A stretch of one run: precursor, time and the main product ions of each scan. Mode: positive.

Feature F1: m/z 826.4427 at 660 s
strong (>30%): 826.4499
medium (5-30%): 195.0050 207.1063 207.1348 391.2852 392.2762 543.4089 575.4637 659.5634 823.6420

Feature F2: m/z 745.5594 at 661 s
strong (>30%): 633.4362 745.5595
medium (5-30%): 521.3127 522.3096 634.4294 635.4444 679.5543 743.5918
weak (<5%): 167.9982 203.1020

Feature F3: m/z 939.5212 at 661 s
strong (>30%): 535.2374 662.2338 813.5283 814.5231 835.5124 939.5308
medium (5-30%): 536.2180 557.2215 586.2034 836.4981

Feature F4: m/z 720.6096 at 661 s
strong (>30%): 720.6139
medium (5-30%): 120.9624 134.1054 155.1520 175.1482 575.4843 578.5259 717.5692 718.4448 718.5562

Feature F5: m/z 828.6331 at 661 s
strong (>30%): 391.2859 828.6357
medium (5-30%): 222.1639 244.1414 274.0952 321.2039 467.3343 649.2811 825.6439 826.4357

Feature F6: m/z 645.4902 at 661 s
strong (>30%): 249.1104 645.4916
medium (5-30%): 158.9966 167.9916 249.0733 271.2175 278.2023 315.2266 455.2027 643.5701

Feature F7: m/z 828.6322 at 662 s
strong (>30%): 391.2801 826.4411 828.6443
medium (5-30%): 154.1624 194.1279 349.2354 378.2651 384.3841 392.2889 745.5485

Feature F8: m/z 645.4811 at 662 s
strong (>30%): 249.1091 645.4794
medium (5-30%): 122.9478 249.0467 250.1217 251.1311 483.4489 577.4983 605.4536 642.0986

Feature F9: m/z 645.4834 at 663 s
strong (>30%): 249.1100 645.4880
medium (5-30%): 167.9909 263.1057 383.3527 433.3581 477.5063 642.5519 643.4650 643.5120

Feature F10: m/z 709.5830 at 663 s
strong (>30%): 427.3282 706.4740 709.5804
medium (5-30%): 213.0141 428.3298 705.7985 706.1562 707.1379 707.1646 707.8182

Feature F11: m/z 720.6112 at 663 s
strong (>30%): 720.6072
medium (5-30%): 95.0918 177.0467 225.1037 321.2470 437.2016 551.3331 717.5721 718.4374 718.5954

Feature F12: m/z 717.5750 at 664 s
strong (>30%): 143.0877 293.2108 461.2028 714.5870 715.5552 717.5733
medium (5-30%): 205.1269 295.2215 297.1952 712.4030

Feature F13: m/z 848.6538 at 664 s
strong (>30%): 846.6473 848.6556
medium (5-30%): 151.0801 412.1803 521.3222 709.6028 814.5546 845.5305 845.5693 845.6501

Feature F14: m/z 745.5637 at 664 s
strong (>30%): 633.4248 743.5945 745.5600
medium (5-30%): 295.2494 319.2181 521.3035 617.4495 635.4855 742.4473 743.5520

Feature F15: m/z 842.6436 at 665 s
strong (>30%): 115.9598 728.5050 730.5104 730.5570 799.5844 840.4647 840.6335
medium (5-30%): 249.0054 504.2300 749.4605

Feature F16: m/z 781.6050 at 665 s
strong (>30%): 184.0735 195.0053 779.5707 781.5972
medium (5-30%): 131.0876 149.1337 212.1286 499.3570 647.4379 748.5483

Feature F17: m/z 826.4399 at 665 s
strong (>30%): 783.4761 826.4406
medium (5-30%): 228.0824 244.0442 262.2514 262.2842 299.1173 372.9939 757.3415 784.4729

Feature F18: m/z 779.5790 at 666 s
strong (>30%): 777.5895 779.5717
medium (5-30%): 184.0753 499.3598 708.6287 709.6135 775.6157 776.6138 777.5504 777.6332

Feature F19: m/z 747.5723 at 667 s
strong (>30%): 747.5754
medium (5-30%): 635.4513 745.5851
weak (<5%): 167.0697 409.1779 523.3199 524.3289 636.4507 637.4587 745.4056

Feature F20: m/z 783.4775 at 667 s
strong (>30%): 184.0743 783.4730
medium (5-30%): 194.9909 195.0089 199.1013 502.2911 779.5739 780.5134 780.6000 781.5902

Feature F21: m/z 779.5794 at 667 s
strong (>30%): 779.5731
medium (5-30%): 116.9733 146.9834 173.1364 184.0732 233.2252 702.1643 710.5203 776.5735 777.6069

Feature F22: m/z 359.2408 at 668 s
strong (>30%): 359.2398
medium (5-30%): 115.9660 119.9616 148.9952 180.0725 229.1471 244.9431 315.9747 344.1994 357.2075

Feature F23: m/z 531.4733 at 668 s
strong (>30%): 531.4768
medium (5-30%): 107.0880 175.1467 231.1381 385.2236 402.8048 450.4169 487.3241 507.8416 528.3055

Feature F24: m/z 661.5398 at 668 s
strong (>30%): 591.4927 661.5302
medium (5-30%): 181.1692 249.0144 393.2043 404.3069 411.2715 421.3275 592.3578 658.6627

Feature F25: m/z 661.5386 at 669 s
strong (>30%): 591.4913 661.5300
medium (5-30%): 136.0619 163.0011 291.1412 474.9979 529.2884 592.5170 593.0089 642.3621

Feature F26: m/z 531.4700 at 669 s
strong (>30%): 531.4755
medium (5-30%): 96.0534 174.0898 241.2713 313.2583 487.3222 495.3193 497.4265 528.4083 529.4722

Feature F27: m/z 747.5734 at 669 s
strong (>30%): 745.5491 747.5761
medium (5-30%): 195.0061 314.2867 403.3080 459.3258 606.5496 633.4288 634.4236 635.4477

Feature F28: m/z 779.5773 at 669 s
strong (>30%): 173.1286 180.0293 184.0737 275.1281 332.1930 405.2185 610.4818 645.5007 735.5896 775.5488

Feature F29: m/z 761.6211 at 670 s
strong (>30%): 759.5663 761.6226
medium (5-30%): 99.0599 165.0903 209.0802 325.2068 647.4438 690.6123 759.4302 759.6168

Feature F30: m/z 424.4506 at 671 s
strong (>30%): 424.4565
medium (5-30%): 147.1191 169.0600 256.2604 265.1040 275.2820 296.1543 380.1438 380.1713
weak (<5%): 422.3708

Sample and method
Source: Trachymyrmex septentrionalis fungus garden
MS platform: maXis
Study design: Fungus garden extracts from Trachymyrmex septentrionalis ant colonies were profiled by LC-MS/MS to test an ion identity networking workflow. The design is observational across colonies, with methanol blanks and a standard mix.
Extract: dichloromethane-methanol 2:1
Latitude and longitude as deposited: 34.92 N, 79.35 W
Material: fungus garden
Method: reverse phase C18, ESI positive, maXis Q-TOF
Project: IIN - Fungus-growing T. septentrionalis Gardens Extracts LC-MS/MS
